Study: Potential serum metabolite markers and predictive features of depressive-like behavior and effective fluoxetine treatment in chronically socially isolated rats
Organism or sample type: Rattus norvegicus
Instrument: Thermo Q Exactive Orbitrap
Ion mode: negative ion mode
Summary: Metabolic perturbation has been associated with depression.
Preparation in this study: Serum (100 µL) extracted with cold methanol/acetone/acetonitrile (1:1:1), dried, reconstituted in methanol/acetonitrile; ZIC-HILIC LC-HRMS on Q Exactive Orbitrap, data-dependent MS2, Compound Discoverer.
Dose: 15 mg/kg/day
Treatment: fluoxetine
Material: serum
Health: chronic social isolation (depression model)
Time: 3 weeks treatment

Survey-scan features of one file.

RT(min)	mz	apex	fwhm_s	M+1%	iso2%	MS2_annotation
1.79	281.099	2.1e6	10	-	-
1.79	254.080	1.4e6	10	-	-
1.79	204.982	1.1e6	19	-	-	C6H5O6S-
1.79	540.154	9.1e5	10	-	-
1.84	321.044	7.0e6	17	15	5
1.84	333.007	2.1e6	13	-	-	C15H9O7S-
1.84	250.112	1.7e6	13	-	-
1.84	337.039	1.2e6	13	13	-	C15H13O7S-
1.84	188.094	8.9e5	20	-	-
1.90	231.078	1.9e6	10	-	-
1.90	161.047	7.1e5	13	-	-
1.95	277.059	1.5e6	13	-	-
1.95	241.083	1.3e6	26	-	-
2.01	247.028	6.1e5	16	9	-	C9H11O6S-
2.01	243.033	6.0e5	13	-	-	C10H11O5S-
2.01	152.987	5.7e5	13	-	-
2.06	89.025	1.3e8	19	-	-
2.06	117.021	7.9e7	13	5	1
2.06	235.046	1.6e6	13	-	-
2.06	74.033	8.3e5	13	-	-
2.17	75.009	1.0e6	13	-	-
2.22	116.037	1.6e6	13	5	-
2.22	157.902	6.7e5	20	-	-
2.28	178.881	7.4e5	29	-	-
2.33	211.029	7.1e6	13	6	-
2.33	161.047	4.0e6	13	6	5	C6H9O5-
2.33	90.028	3.2e6	13	-	-
2.33	129.057	6.8e5	59	-	-
2.39	222.081	1.4e7	10	8	5
2.39	242.997	2.0e6	10	-	-
2.44	181.052	4.4e6	13	10	-
2.50	188.003	4.7e6	13	7	-
2.50	90.028	2.3e6	13	-	-
2.55	87.009	3.2e6	13	-	-
2.55	160.063	2.4e6	13	7	-
2.55	635.453	5.7e5	17	38	8
2.66	607.422	1.6e6	17	42	8
2.66	273.073	7.7e5	13	-	-
2.66	233.013	6.5e5	17	8	-
2.66	227.068	5.9e5	13	-	-
2.72	579.391	6.6e6	17	37	8	C33H55O8-
2.72	256.065	1.5e6	17	12	5
2.72	204.982	1.0e6	14	6	-	C6H5O6S-
2.78	61.988	3.3e6	17	-	-
2.78	133.052	2.4e6	30	5	-
2.78	217.018	1.3e6	13	6	-	C8H9O5S-
2.78	137.037	8.9e5	10	-	-
2.78	615.367	5.6e5	17	28	32
2.83	89.025	5.6e7	30	-	-
2.83	551.359	2.3e6	13	34	7
2.83	337.054	2.1e6	13	14	-
2.89	84.952	6.2e5	10	-	-
2.94	128.037	3.0e7	16	5	1
2.94	273.007	1.6e7	16	11	5
2.94	242.997	5.7e6	16	9	4	C9H7O6S-
2.94	182.047	3.7e6	16	7	-
2.94	226.018	1.9e6	16	11	4
2.94	193.051	1.4e6	16	11	-
2.94	257.078	1.2e6	16	12	-
2.94	134.050	9.0e5	13	-	-
2.94	138.057	9.0e5	16	8	-
2.94	119.051	8.7e5	16	9	-
2.94	514.012	7.0e5	13	19	-
3.00	239.997	2.4e6	16	9	4	C9H6NO5S-
3.00	215.104	1.6e6	13	8	-	C9H16N2O4 [M-H]-
3.00	161.046	1.1e6	16	7	45
3.00	160.041	7.2e5	16	-	-
3.00	268.997	6.5e5	13	8	-
3.05	160.045	3.6e6	16	-	-
3.05	315.048	1.3e6	13	11	9
3.05	164.052	7.1e5	13	-	-
3.16	103.005	6.2e5	13	-	-
3.21	245.013	8.7e6	26	9	4
3.26	110.977	2.3e6	19	-	-
3.37	126.906	4.0e7	13	-	-
3.43	242.997	4.9e6	19	9	4	C9H7O6S-
3.43	133.052	1.7e6	10	10	-
3.48	89.025	1.1e8	13	0	1
3.48	128.037	1.3e7	13	5	-
3.48	246.992	1.1e7	16	7	4
3.48	261.007	9.7e6	13	9	4
3.48	115.005	8.6e6	16	4	-
3.48	226.018	5.4e6	13	10	-
3.48	297.098	4.6e6	19	17	-
3.48	229.039	3.9e6	13	5	-
3.48	160.045	2.2e6	13	-	-
3.48	333.007	1.7e6	16	17	-	C15H9O7S-
3.48	197.032	1.6e6	9	-	-
3.48	171.042	1.4e6	10	-	-
3.48	621.401	1.3e6	13	45	-
3.48	161.046	1.2e6	16	-	-
3.48	181.051	7.0e5	13	-	-
3.48	323.059	6.0e5	16	-	-
3.48	160.062	6.0e5	16	-	-
3.48	225.088	6.0e5	16	-	-
3.48	119.040	5.7e5	19	-	-
3.53	119.036	8.4e7	16	5	1
3.53	87.009	2.4e7	13	4	1
3.53	61.988	9.8e6	13	-	-
3.53	275.023	7.6e6	16	12	5	Dihydro-ferulic acid sulfate, C10H12O7S [M-H]-
3.53	90.028	3.9e6	16	-	-
3.53	216.990	2.7e6	16	-	-
3.53	167.036	2.4e6	13	-	-
3.53	129.057	2.3e6	13	6	-
3.53	117.021	1.9e6	19	5	12
3.53	93.035	1.9e6	16	8	-
3.53	103.041	1.1e6	19	-	-
3.53	126.937	9.7e5	19	-	-
3.53	96.961	9.5e5	9	-	-
3.53	73.030	9.3e5	19	5	-
3.53	103.005	8.6e5	22	-	-
3.53	147.031	8.3e5	19	-	-	C5H7O5-
3.53	89.022	7.6e5	16	10	-
3.53	216.999	7.3e5	16	-	-
3.53	129.021	7.2e5	16	-	-
3.53	496.274	6.5e5	13	21	-
3.53	128.934	6.0e5	19	-	-
3.53	115.041	6.0e5	16	-	-
3.53	284.969	5.6e5	13	-	-
3.59	216.982	6.9e8	16	7	4
3.59	89.025	7.7e7	16	0	1
3.59	189.041	4.1e7	13	7	1	C7H9O6-
3.59	137.025	3.8e7	16	0	1
3.59	194.046	1.4e7	13	12	-	C9H8NO4-
3.59	242.013	9.7e6	13	8	-
3.59	172.992	5.7e6	13	4	3
3.59	138.029	3.6e6	16	9	2
3.59	93.035	2.2e6	16	7	-
3.59	210.009	1.1e6	16	-	-
3.59	79.957	8.0e5	13	-	-
3.59	273.007	7.7e5	13	-	-
3.59	122.977	6.3e5	19	-	-
3.59	174.018	5.8e5	13	-	-
3.64	434.969	6.3e5	10	-	-
3.80	89.025	3.8e7	13	-	-
3.80	146.047	4.5e6	13	5	-
3.80	61.988	4.4e6	13	-	-
3.86	188.057	1.9e6	16	7	1
3.86	382.256	6.1e5	13	-	-
3.86	209.042	5.6e5	16	8	-
3.91	194.050	2.1e6	29	-	-
3.91	187.043	1.7e6	16	7	-
3.97	61.988	1.6e7	16	0	2
3.97	217.053	1.2e6	42	8	-
3.97	265.068	7.7e5	13	9	-
3.97	194.043	7.1e5	16	-	-
3.97	88.041	7.0e5	16	-	-
3.97	131.047	6.2e5	16	4	-
4.02	175.026	1.6e6	13	-	-
4.02	247.063	9.0e5	29	9	2
4.02	146.967	8.2e5	23	-	-
4.07	61.988	2.3e7	10	0	1
4.07	87.009	1.5e6	13	-	-
4.13	89.025	3.1e7	13	-	-
4.13	61.988	2.3e7	10	0	1
4.24	498.290	3.6e6	20	28	3
4.24	258.992	1.4e6	20	10	4	C9H7O7S-
4.24	283.082	6.1e5	13	12	-
4.35	147.031	1.4e6	46	6	1	C5H7O5-
4.40	87.009	1.8e6	46	-	-
4.45	90.028	1.1e6	39	-	-
4.51	327.072	1.1e6	16	15	-
4.56	540.081	8.1e5	13	25	4
4.62	89.025	2.6e7	16	-	-
4.67	212.003	6.9e7	20	9	4
4.67	425.012	3.7e6	20	17	7
4.67	672.075	2.6e6	20	32	16
4.67	291.959	8.4e5	20	8	8
4.67	655.048	6.1e5	20	31	15
4.67	442.038	6.1e5	20	18	6
4.73	231.992	1.2e6	20	7	4	C7H6NO6S-
4.95	174.042	1.2e6	20	7	-
5.12	254.982	1.8e7	23	7	4	C6H7O9S-
5.17	89.025	2.5e7	17	-	-
5.17	105.020	1.6e6	27	-	-
5.17	245.078	1.1e6	17	10	2
5.17	291.083	8.3e5	17	16	3
5.17	308.074	6.1e5	17	10	2
5.23	175.026	3.8e6	33	-	-	C6H7O6-
5.23	187.073	2.7e6	20	7	1	C7H11N2O4-
5.23	87.009	1.9e6	60	-	-
5.23	281.055	1.9e6	17	9	28
5.23	245.114	9.0e5	20	11	-
5.28	185.013	2.1e6	17	4	4
5.28	157.028	8.0e5	17	5	32
5.34	87.009	1.6e6	23	-	-
5.51	243.062	9.1e6	17	10	1
5.51	279.039	6.3e6	20	10	34
5.51	289.068	4.3e6	17	11	2
5.51	306.058	2.2e6	20	10	2
5.51	227.998	1.7e6	23	8	4
5.51	333.094	1.1e6	17	17	2
5.51	467.061	1.0e6	17	16	3
5.51	349.089	5.7e5	17	13	-
5.56	222.992	4.5e6	20	6	4	C6H7O7S-
5.62	424.103	6.3e5	16	17	-
5.67	239.998	5.1e6	20	10	4
5.73	180.035	5.2e6	16	5	4	C5H10NO4S-
5.73	90.028	9.0e5	43	-	-
5.78	514.284	1.3e6	20	27	3
